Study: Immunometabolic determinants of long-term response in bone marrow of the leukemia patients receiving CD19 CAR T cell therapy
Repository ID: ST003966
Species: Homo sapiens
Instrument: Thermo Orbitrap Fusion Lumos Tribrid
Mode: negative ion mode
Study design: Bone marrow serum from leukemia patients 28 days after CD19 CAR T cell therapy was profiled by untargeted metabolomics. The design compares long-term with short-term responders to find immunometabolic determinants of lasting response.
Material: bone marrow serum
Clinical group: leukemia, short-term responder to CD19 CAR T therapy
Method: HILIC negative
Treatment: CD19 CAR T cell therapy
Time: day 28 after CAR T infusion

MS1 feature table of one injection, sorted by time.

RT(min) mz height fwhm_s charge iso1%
1.19 119.017 1.2e6 13 - -
1.19 248.080 2.5e5 6 - -
1.19 256.076 1.7e5 11 - -
1.19 263.940 1.4e5 11 - -
1.19 240.059 1.1e5 9 - -
1.19 279.241 1.0e5 10 - -
1.19 185.082 8.8e4 10 - -
1.19 165.067 8.2e4 6 - -
1.19 117.019 8.0e4 13 - -
1.19 172.958 7.5e4 8 - -
1.20 365.246 9.9e4 6 - -
1.20 196.994 7.6e4 7 - -
1.20 425.201 6.7e4 6 - -
1.20 115.040 4.1e5 17 - -
1.20 212.050 2.7e5 9 - -
1.20 230.013 1.6e5 6 - -
1.20 263.950 1.4e5 12 - -
1.20 183.078 1.3e5 14 - -
1.20 429.196 9.2e4 6 - -
1.20 279.251 8.4e4 10 - -
1.20 397.179 7.1e4 3 - -
1.21 82.954 7.5e5 4 - -
1.21 269.131 5.1e5 4 1 19
1.21 188.986 4.0e5 4 - -
1.21 84.951 2.6e5 4 - -
1.21 415.322 2.3e5 5 1 30
1.21 215.046 1.8e5 4 - -
1.21 296.231 1.5e5 5 - -
1.21 281.257 1.3e5 13 - -
1.21 76.970 1.1e5 9 - -
1.21 72.993 1.1e5 14 - -
1.21 233.012 1.1e5 3 - -
1.21 166.994 7.8e4 10 - -
1.22 299.259 9.0e5 5 1 17
1.22 169.123 1.7e5 6 - -
1.22 175.025 1.4e5 3 - -
1.22 158.912 1.2e5 88 - -
1.22 96.960 1.1e5 16 - -
1.22 226.145 9.1e4 7 - -
1.22 265.075 7.5e4 2 - -
1.22 228.205 6.9e4 3 - -
1.23 208.976 5.7e5 5 - -
1.23 178.298 1.8e5 2 - -
1.23 267.015 1.3e5 3 - -
1.23 139.007 1.2e5 2 - -
1.23 353.216 1.0e5 3 - -
1.24 331.122 2.1e5 5 - -
1.24 376.059 1.9e5 10 - -
1.24 295.074 1.7e5 2 - -
1.24 285.244 1.1e5 4 - -
1.24 257.176 1.1e5 11 - -
1.24 122.033 9.1e4 11 - -
1.25 93.009 5.4e5 8 - -
1.25 316.037 2.6e5 9 - -
1.25 138.020 1.8e5 258 - -
1.26 197.155 1.6e5 5 - -
1.26 116.933 1.1e5 9 - -
1.26 117.056 1.1e5 14 - -
1.26 339.254 1.1e5 4 - -
1.26 193.091 9.2e4 3 - -
1.27 298.087 1.1e6 11 1 12
1.27 254.061 1.1e6 12 1 13
1.27 185.039 8.8e5 11 - -
1.27 238.078 5.3e5 6 - -
1.27 377.200 4.2e5 4 - -
1.27 296.071 3.3e5 5 - -
1.27 257.239 1.8e5 15 - -
1.27 162.982 1.7e5 78 - -
1.27 272.231 1.5e5 8 - -
1.27 246.008 1.5e5 4 - -
1.27 114.990 1.1e5 14 - -
1.27 270.252 9.3e4 6 - -
1.27 379.252 7.3e4 3 - -
1.28 559.473 9.3e5 4 1 44
1.28 561.488 2.4e5 4 - -
1.28 285.271 2.3e5 13 - -
1.28 337.238 1.7e5 6 - -
1.28 167.108 1.7e5 6 - -
1.28 122.976 1.6e5 12 - -
1.28 375.185 1.6e5 4 - -
1.28 311.296 1.6e5 10 - -
1.28 124.991 1.5e5 5 - -
1.28 533.458 1.4e5 4 - -
1.28 121.044 1.4e5 18 - -
1.28 84.991 1.2e5 5 - -
1.28 312.226 1.1e5 4 - -
1.28 237.970 1.1e5 8 - -
1.28 267.197 1.0e5 3 - -
1.28 105.016 1.0e5 12 - -
1.29 411.348 7.2e5 4 1 26
1.29 182.989 3.6e5 72 - -
1.29 298.015 2.6e5 13 - -
1.29 505.427 2.3e5 4 - -
1.29 453.395 2.1e5 3 - -
1.29 463.380 1.9e5 6 - -
1.29 507.224 1.3e5 9 - -
1.29 313.175 1.2e5 7 - -
1.29 290.176 1.1e5 7 - -
1.29 170.016 1.0e5 9 - -
1.29 171.057 1.0e5 4 - -
1.29 291.988 1.0e5 7 - -
1.29 94.995 1.0e5 14 - -
1.29 235.972 9.2e4 10 - -
1.29 268.128 8.1e4 4 - -
1.30 549.453 7.9e5 4 1 34
1.30 503.411 7.5e5 5 1 39
1.30 179.071 6.8e5 3 - -
1.30 285.125 6.3e5 3 - -
1.30 555.442 5.7e5 5 1 42
1.30 477.395 5.1e5 4 1 43
1.30 529.427 4.9e5 3 1 38
1.30 155.062 4.5e5 10 - -
1.30 269.249 3.9e5 19 - -
1.30 195.139 3.8e5 5 - -
1.30 213.113 3.6e5 3 - -
1.30 409.333 3.0e5 7 - -
1.30 531.442 2.9e5 3 - -
1.30 341.196 2.8e5 6 - -
1.30 371.190 2.8e5 3 - -
1.30 515.411 2.6e5 3 - -
1.30 431.139 2.6e5 5 - -
1.30 239.093 2.5e5 4 - -
1.30 319.230 2.5e5 15 - -
1.30 159.065 1.9e5 9 - -
1.30 263.129 1.9e5 5 - -
1.30 497.385 1.5e5 5 - -
1.30 228.981 1.3e5 17 - -
1.30 292.192 1.1e5 10 - -
1.30 228.205 7.2e4 4 - -
1.31 473.364 1.2e6 6 1 37
1.31 475.379 9.9e5 5 1 35
1.31 501.396 9.8e5 4 1 38
1.31 423.348 9.0e5 5 1 29
1.31 451.380 8.4e5 3 1 26
1.31 437.364 4.3e5 3 1 32
1.31 547.437 3.6e5 7 - -
1.31 459.348 3.5e5 5 - -
1.31 395.317 3.1e5 5 - -
1.31 439.380 2.3e5 3 - -
1.31 397.333 2.1e5 6 - -
1.31 654.272 1.7e5 2 - -
1.31 136.991 1.4e5 13 - -
1.31 283.109 1.3e5 11 - -
1.31 527.411 1.1e5 2 - -
1.31 243.160 7.9e4 6 - -
1.32 435.348 8.9e5 5 1 36
1.32 199.007 5.6e5 3 - -
1.32 277.184 4.6e5 14 1 20
1.32 499.380 4.3e5 4 1 44
1.32 571.438 2.8e5 6 - -
1.32 178.994 2.1e5 22 - -
1.32 166.999 2.0e5 6 - -
1.32 460.352 1.8e5 3 - -
1.32 251.096 1.3e5 11 - -
1.33 451.343 9.6e5 6 1 32
1.33 178.297 3.6e5 3 - -
1.33 116.931 3.3e5 15 - -
1.33 288.003 1.9e5 17 - -
1.33 225.113 1.8e5 3 - -
1.33 606.233 1.2e5 3 - -
1.34 419.317 1.2e6 5 1 30
1.34 431.317 8.8e5 4 1 28
1.34 330.032 7.1e5 9 - -
1.34 405.301 5.5e5 7 1 29
1.34 579.500 5.2e5 4 1 45
1.34 291.200 4.9e5 13 - -
1.34 461.364 4.9e5 5 - -
1.34 625.096 4.3e5 3 - -
1.34 103.004 4.3e5 15 - -
1.34 305.216 4.2e5 12 - -
1.34 469.354 4.1e5 4 1 36
1.34 332.030 2.9e5 8 - -
1.34 551.468 2.8e5 7 1 46
1.34 207.012 2.4e5 2 - -
1.34 293.363 2.4e5 3 - -
1.34 288.004 2.1e5 10 - -
1.34 569.479 1.6e5 6 - -
1.34 627.093 1.6e5 7 - -
1.34 469.333 1.2e5 5 - -
1.34 118.933 1.1e5 13 - -
1.35 577.484 1.2e6 5 1 41
1.35 417.302 8.8e5 4 1 29
1.35 385.169 8.5e5 6 1 28
1.35 515.374 8.1e5 5 1 29
1.35 73.515 8.0e5 4 - -
1.35 545.422 6.3e5 5 1 38
1.35 73.514 6.0e5 4 - -
1.35 92.051 5.9e5 3 - -
1.35 150.056 5.5e5 4 - -
1.35 523.437 4.6e5 9 - -
1.35 425.328 4.5e5 7 - -
1.35 403.358 4.1e5 3 - -
1.35 352.028 3.4e5 4 - -
1.35 479.375 3.0e5 5 - -
1.35 160.937 2.9e5 16 - -
1.35 251.037 2.0e5 2 - -
1.35 475.343 2.0e5 4 - -
1.35 79.957 2.0e5 13 - -
1.35 590.452 1.8e5 5 - -
1.35 411.992 1.7e5 6 - -
1.35 548.441 1.7e5 6 - -
1.35 73.766 1.4e5 3 - -
1.35 73.765 1.3e5 3 - -
1.35 160.943 1.3e5 10 - -
1.36 110.976 1.2e6 6 - -
1.36 413.201 1.1e6 3 1 23
1.36 433.333 1.1e6 3 1 32
1.36 453.359 8.9e5 5 1 26
1.36 249.008 7.1e5 3 - -
1.36 652.115 5.6e5 3 1 48
1.36 397.169 4.0e5 4 - -
1.36 289.999 3.8e5 221 - -
1.36 238.029 3.1e5 3 - -
1.36 407.317 2.9e5 8 - -
1.36 104.010 2.1e5 10 - -
1.36 158.943 2.0e5 13 - -
1.36 413.328 1.9e5 5 - -
1.36 248.973 1.9e5 75 - -
1.36 379.033 1.9e5 3 - -
1.36 587.433 1.5e5 4 - -
1.36 401.343 1.4e5 3 - -
1.36 543.406 1.2e5 4 - -
1.36 112.954 1.1e5 5 - -
1.36 117.056 9.0e4 5 - -
1.37 435.312 1.0e6 7 1 31
1.37 393.301 6.3e5 5 1 32
1.37 477.359 1.8e5 7 - -
1.37 388.253 1.8e5 2 - -
1.37 513.359 1.1e5 3 - -
1.38 227.997 1.1e6 4 - -
1.38 567.463 7.0e5 6 1 44
1.38 449.328 5.9e5 7 1 36
1.38 429.302 5.9e5 4 - -
1.38 409.296 4.2e5 6 1 29
1.38 656.475 3.5e5 3 - -
1.38 247.003 3.5e5 3 - -
1.38 487.343 3.4e5 9 1 37
1.38 362.238 2.7e5 2 - -
1.38 423.312 2.6e5 7 - -
1.38 403.286 2.4e5 6 - -
1.38 658.490 2.2e5 4 - -
1.38 415.286 1.8e5 4 - -
1.38 369.301 1.7e5 9 - -
1.38 524.441 1.5e5 7 - -
1.39 461.328 1.1e6 7 1 32
1.39 356.172 9.1e5 5 1 22
1.39 513.416 6.1e5 3 - -
1.39 565.448 5.5e5 5 1 42
1.39 220.147 5.2e5 6 - -
1.39 429.196 4.9e5 3 - -
1.39 526.339 4.2e5 3 1 27
1.39 589.448 3.9e5 9 - -
1.39 530.370 3.4e5 3 - -
1.39 411.312 3.3e5 6 - -
1.39 321.244 2.6e5 2 - -
1.39 387.254 2.5e5 15 - -
1.39 234.992 2.0e5 2 - -
1.39 207.139 1.9e5 20 - -
1.39 563.432 1.9e5 6 - -
1.39 369.029 1.7e5 6 - -
1.39 500.323 1.5e5 2 - -
1.40 600.413 8.5e5 3 - -
1.40 341.270 5.6e5 3 - -
1.40 93.035 5.2e5 3 - -
1.40 528.355 4.0e5 3 - -
1.40 467.338 3.5e5 6 1 34
1.40 469.389 3.3e5 3 - -
1.40 609.475 2.4e5 6 - -
1.40 611.490 2.2e5 3 - -
1.40 327.254 2.2e5 5 - -
1.40 367.285 2.0e5 6 - -
1.40 465.322 1.9e5 6 - -
1.40 554.370 1.7e5 2 - -
1.40 551.306 1.7e5 3 - -
1.40 502.339 1.6e5 2 - -
1.40 100.004 1.5e5 6 - -
1.40 605.444 8.5e4 3 - -
1.41 509.385 1.2e6 5 1 37
1.41 309.171 1.1e6 5 1 18
1.41 193.090 6.3e5 3 - -
1.41 209.155 3.4e5 3 - -
1.41 602.428 2.6e5 5 1 42
1.41 552.355 2.4e5 4 - -
1.41 160.911 1.4e5 73 - -
1.41 546.365 1.2e5 9 - -
1.41 544.350 1.1e5 9 - -
1.42 115.004 9.8e5 7 - -
1.42 191.035 9.8e5 2 - -
1.42 507.369 8.0e5 5 1 28
1.42 267.197 7.9e5 2 - -
1.42 325.239 7.1e5 4 1 18
1.42 295.228 6.2e5 3 - -
1.42 209.082 5.0e5 2 - -
1.42 211.134 4.1e5 4 - -
1.42 415.217 2.3e5 3 - -
1.42 239.085 2.2e5 2 - -
1.42 383.044 2.2e5 3 - -
1.42 549.381 1.6e5 6 - -
1.42 229.181 1.4e5 4 - -
1.42 157.123 9.6e4 28 - -
1.42 351.254 1.2e6 4 1 25
1.42 215.165 1.1e6 3 - -
1.42 213.150 1.1e6 3 - -
1.42 337.239 1.1e6 4 1 28
1.42 253.145 8.7e5 5 1 15
1.42 243.197 8.6e5 2 - -
1.42 269.212 8.3e5 3 - -
1.42 349.239 7.6e5 8 1 29
1.42 353.270 7.5e5 3 1 21
1.42 407.281 6.5e5 4 1 21
1.42 363.254 6.5e5 7 1 23
1.42 533.385 6.2e5 7 1 34
1.42 323.223 5.6e5 6 1 21
1.42 379.286 5.2e5 3 - -
1.42 505.354 3.9e5 6 1 32
1.42 551.396 3.3e5 7 - -
1.42 201.150 3.2e5 2 - -
1.42 361.238 3.1e5 6 - -
1.42 138.056 3.1e5 3 - -
1.42 531.370 2.9e5 7 - -
1.42 285.244 2.7e5 2 - -
1.42 265.181 2.7e5 2 - -
1.42 433.296 2.5e5 8 - -
1.42 299.223 2.5e5 6 - -
1.42 477.323 2.4e5 9 - -
1.42 553.411 2.3e5 6 - -
1.42 227.165 2.3e5 3 - -
1.42 559.399 2.2e5 5 - -
1.42 607.459 2.1e5 6 - -
1.42 447.312 2.1e5 10 - -
1.42 421.297 1.7e5 6 - -
1.42 209.118 1.6e5 5 - -
1.42 255.197 1.3e5 6 - -
1.43 385.239 1.2e6 2 1 30
1.43 377.270 8.6e5 4 1 28
1.43 425.201 8.3e5 4 1 27
1.43 479.338 7.1e5 9 1 30
1.43 335.223 5.7e5 4 - -
1.43 401.201 5.3e5 4 - -
1.43 167.035 5.2e5 3 - -
1.43 223.134 4.1e5 4 - -
1.43 156.013 4.0e5 3 - -
1.43 327.218 3.6e5 2 - -
1.43 329.234 3.2e5 3 - -
1.43 199.098 2.9e5 3 - -
1.43 269.176 2.7e5 2 - -
1.43 177.041 2.7e5 3 - -
1.43 199.134 2.6e5 25 - -
1.43 375.254 2.3e5 8 - -
1.43 243.160 2.1e5 13 - -
1.43 299.149 1.8e5 18 - -
1.43 561.415 1.7e5 4 - -
1.43 455.338 1.7e5 12 - -
1.43 503.338 1.6e5 7 - -
1.43 257.212 1.6e5 4 - -
1.43 287.223 1.6e5 4 - -
1.43 495.370 1.4e5 7 - -
1.43 237.150 1.3e5 4 - -
1.43 220.976 1.2e5 10 - -
1.43 381.265 1.1e5 5 - -
1.44 283.109 8.4e5 3 - -
1.44 449.291 5.8e5 2 - -
1.44 333.207 4.1e5 5 - -
1.44 160.040 2.6e5 7 - -
1.44 405.265 2.2e5 6 - -
1.44 173.072 2.0e5 3 - -
1.44 228.161 1.6e5 3 - -
1.44 250.145 1.3e5 80 - -
1.45 129.019 8.2e5 5 - -
1.45 205.035 4.0e5 2 - -
1.45 507.224 2.4e5 3 - -
1.45 85.029 1.9e5 7 - -
1.46 457.354 6.9e5 7 1 29
1.46 290.969 6.1e5 11 1 16
1.46 346.112 3.1e5 3 - -
1.46 227.129 2.6e5 11 - -
1.46 157.051 1.8e5 9 - -
1.46 239.093 1.4e5 5 - -
1.46 247.003 1.3e5 3 - -
1.46 520.350 9.7e4 2 - -
1.46 244.976 9.4e4 6 - -
1.46 542.334 9.1e4 4 - -
1.47 265.075 3.1e5 14 - -
1.47 583.337 3.1e5 7 - -
1.47 162.914 1.8e5 4 - -
1.47 203.129 1.6e5 4 - -
1.47 427.216 1.4e5 5 - -
1.47 135.895 1.3e5 5 - -
1.47 320.268 1.2e5 11 - -
1.47 605.322 8.9e4 5 - -
1.48 581.322 2.1e5 6 1 38
1.48 183.078 1.9e5 6 - -
1.48 245.114 1.7e5 3 - -
1.48 95.025 1.3e5 5 - -
1.48 78.986 9.3e4 3 - -
1.49 211.098 3.2e5 4 - -
1.50 557.321 7.1e5 7 1 26
1.50 395.153 1.1e5 5 - -
1.50 401.343 8.1e4 2 - -
1.51 585.353 4.5e5 7 1 38
